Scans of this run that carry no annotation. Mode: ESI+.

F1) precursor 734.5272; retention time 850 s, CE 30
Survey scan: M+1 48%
177.704|38
184.073|83
199.600|30
334.424|27
605.551|100

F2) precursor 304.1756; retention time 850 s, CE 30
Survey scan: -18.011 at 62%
81.845|100
88.579|83

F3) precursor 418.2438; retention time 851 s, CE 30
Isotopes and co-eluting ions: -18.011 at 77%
53.486|90
54.695|96
60.150|89
80.351|91
109.575|92
137.721|97
138.180|98
175.929|100
290.786|94

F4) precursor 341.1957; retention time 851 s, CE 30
60.552|100
67.817|88
108.838|96
111.282|98
141.560|98
171.190|94
171.235|83
248.321|96

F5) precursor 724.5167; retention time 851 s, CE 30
105.079|35
336.384|29
490.721|32
491.128|32
495.267|58
496.266|100
497.271|79
500.085|33
552.332|84
553.334|41
608.391|46
609.402|66
665.471|43

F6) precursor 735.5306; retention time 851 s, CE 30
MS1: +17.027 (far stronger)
184.072|70
191.847|54
419.114|60
546.278|58
551.327|66
607.386|100

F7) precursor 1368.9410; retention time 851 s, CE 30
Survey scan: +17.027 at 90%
164.053|5
204.141|6
437.842|6
439.207|7
495.266|74
519.541|6
551.328|99
552.341|6
565.520|31
607.391|100
608.387|9
663.455|78
664.462|10
734.505|6
1129.455|6
1140.246|6

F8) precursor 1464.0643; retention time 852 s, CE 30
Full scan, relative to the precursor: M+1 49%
178.759|9
184.073|100
197.868|11
1111.411|11

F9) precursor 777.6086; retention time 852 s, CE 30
86.096|3
104.107|1
116.143|3
125.000|2
184.073|100
185.077|15
186.078|6

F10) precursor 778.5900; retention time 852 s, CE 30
83.086|2
86.096|4
97.101|2
111.117|1
115.123|1
116.106|3
116.143|42
125.000|2
184.073|100
185.077|24
186.078|12
333.961|1
615.545|1
637.554|2
719.378|2

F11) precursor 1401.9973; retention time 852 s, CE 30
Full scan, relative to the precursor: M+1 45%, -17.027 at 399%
361.271|94
378.277|100
458.356|66

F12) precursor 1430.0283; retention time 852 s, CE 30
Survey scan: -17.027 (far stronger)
203.180|9
341.306|32
393.275|9
627.533|100
635.307|11
685.438|11

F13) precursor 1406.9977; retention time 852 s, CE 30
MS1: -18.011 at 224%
155.172|12
179.167|12
544.079|12
603.536|100
604.537|88
707.465|13
820.046|13
1302.045|13

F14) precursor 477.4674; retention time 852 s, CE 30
59.511|81
88.112|100
131.125|85
145.517|85

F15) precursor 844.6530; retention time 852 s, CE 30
88.936|56
160.194|48
181.009|62
184.073|100
625.842|57

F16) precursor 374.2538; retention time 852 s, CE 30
53.979|90
71.602|89
84.919|100
99.495|81
105.200|84

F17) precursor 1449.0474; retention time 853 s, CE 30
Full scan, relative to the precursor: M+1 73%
184.073|100
185.557|6
787.603|7

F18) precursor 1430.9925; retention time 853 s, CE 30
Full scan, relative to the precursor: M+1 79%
160.039|4
203.179|10
210.211|4
235.938|4
298.047|4
341.306|58
342.308|18
395.315|6
627.535|100
628.537|74
890.466|4

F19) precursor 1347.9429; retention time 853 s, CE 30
496.267|1
497.270|1
552.335|1
553.334|2
554.336|1
608.395|1
609.398|2
610.399|1
665.463|1
685.435|100
686.439|15

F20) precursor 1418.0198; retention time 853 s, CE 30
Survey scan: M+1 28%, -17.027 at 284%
292.949|32
585.642|30
611.537|41
612.546|90
613.550|100
843.130|28
852.789|29
1331.930|32

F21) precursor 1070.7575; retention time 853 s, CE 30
129.384|70
607.396|100
665.522|76
1069.003|84

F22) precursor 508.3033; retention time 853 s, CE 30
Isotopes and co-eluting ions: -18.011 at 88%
72.044|38
79.547|34
173.030|27
339.289|100

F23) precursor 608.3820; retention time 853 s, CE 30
327.078|2
383.141|7
384.144|7
439.203|21
440.206|33
495.265|39
496.269|100
497.272|3
551.328|7
552.331|31
553.332|1

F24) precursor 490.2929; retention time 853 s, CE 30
65.392|21
69.208|21
72.044|100
79.168|20
223.400|19

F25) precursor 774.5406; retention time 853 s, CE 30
86.096|3
124.999|1
184.073|100

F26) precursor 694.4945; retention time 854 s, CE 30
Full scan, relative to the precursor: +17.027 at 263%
207.987|11
428.903|9
439.203|14
495.265|100
496.267|11
551.327|96
607.395|76
663.454|35

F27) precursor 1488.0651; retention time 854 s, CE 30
184.074|100
275.280|52
377.166|55
501.172|52
511.868|50
603.539|81
1474.753|58

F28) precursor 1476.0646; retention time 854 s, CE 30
184.074|100
847.474|28
1154.793|30

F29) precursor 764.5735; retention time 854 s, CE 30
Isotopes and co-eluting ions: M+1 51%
102.128|100
103.131|1

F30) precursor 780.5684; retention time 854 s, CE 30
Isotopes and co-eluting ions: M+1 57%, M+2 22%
86.096|3
116.143|1
118.122|100
119.126|1
184.073|2

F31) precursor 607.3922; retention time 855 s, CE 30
327.077|2
383.140|7
384.144|7
439.203|20
440.206|33
441.210|1
495.265|37
496.269|100
497.272|3
551.328|6
552.331|31

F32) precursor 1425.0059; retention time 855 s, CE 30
166.098|99
202.473|100

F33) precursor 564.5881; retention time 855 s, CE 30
67.094|74
100.116|98
203.896|100
547.898|84

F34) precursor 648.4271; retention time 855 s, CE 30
69.092|95
73.902|74
74.921|80
86.078|72
93.038|93
97.961|94
98.062|94
120.115|93
125.899|85
134.002|92
148.978|87
152.039|83
154.888|98
161.178|75
176.151|73
193.982|86
194.976|83
214.976|80
230.738|99
247.218|94
262.169|91
263.139|95
291.952|83
294.982|87
298.838|81
316.994|84
320.167|84
338.685|78
408.417|78
413.889|97
496.006|100
504.709|97
508.231|96
560.118|89
572.262|74
646.898|78

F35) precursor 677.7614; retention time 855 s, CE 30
126.351|100
130.771|78

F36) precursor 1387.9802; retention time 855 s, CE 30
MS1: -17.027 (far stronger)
331.056|82
360.064|77
373.210|76
607.394|100

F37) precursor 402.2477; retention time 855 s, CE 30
54.918|92
70.080|93
243.885|85
398.113|100

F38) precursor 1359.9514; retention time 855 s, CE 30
214.138|90
273.764|88
536.615|93
768.470|100

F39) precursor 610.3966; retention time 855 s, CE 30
71.085|6
83.933|3
95.086|5
112.092|4
328.080|4
384.143|8
385.149|9
395.286|3
440.205|14
441.210|40
442.214|21
496.266|25
497.272|98
498.276|100
499.285|5
553.339|19
554.339|38
610.402|5

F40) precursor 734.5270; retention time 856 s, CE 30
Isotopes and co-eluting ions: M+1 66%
165.790|34
184.072|46
283.436|36
565.518|100

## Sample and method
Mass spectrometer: Thermo Orbitrap ID-X Tribrid
Study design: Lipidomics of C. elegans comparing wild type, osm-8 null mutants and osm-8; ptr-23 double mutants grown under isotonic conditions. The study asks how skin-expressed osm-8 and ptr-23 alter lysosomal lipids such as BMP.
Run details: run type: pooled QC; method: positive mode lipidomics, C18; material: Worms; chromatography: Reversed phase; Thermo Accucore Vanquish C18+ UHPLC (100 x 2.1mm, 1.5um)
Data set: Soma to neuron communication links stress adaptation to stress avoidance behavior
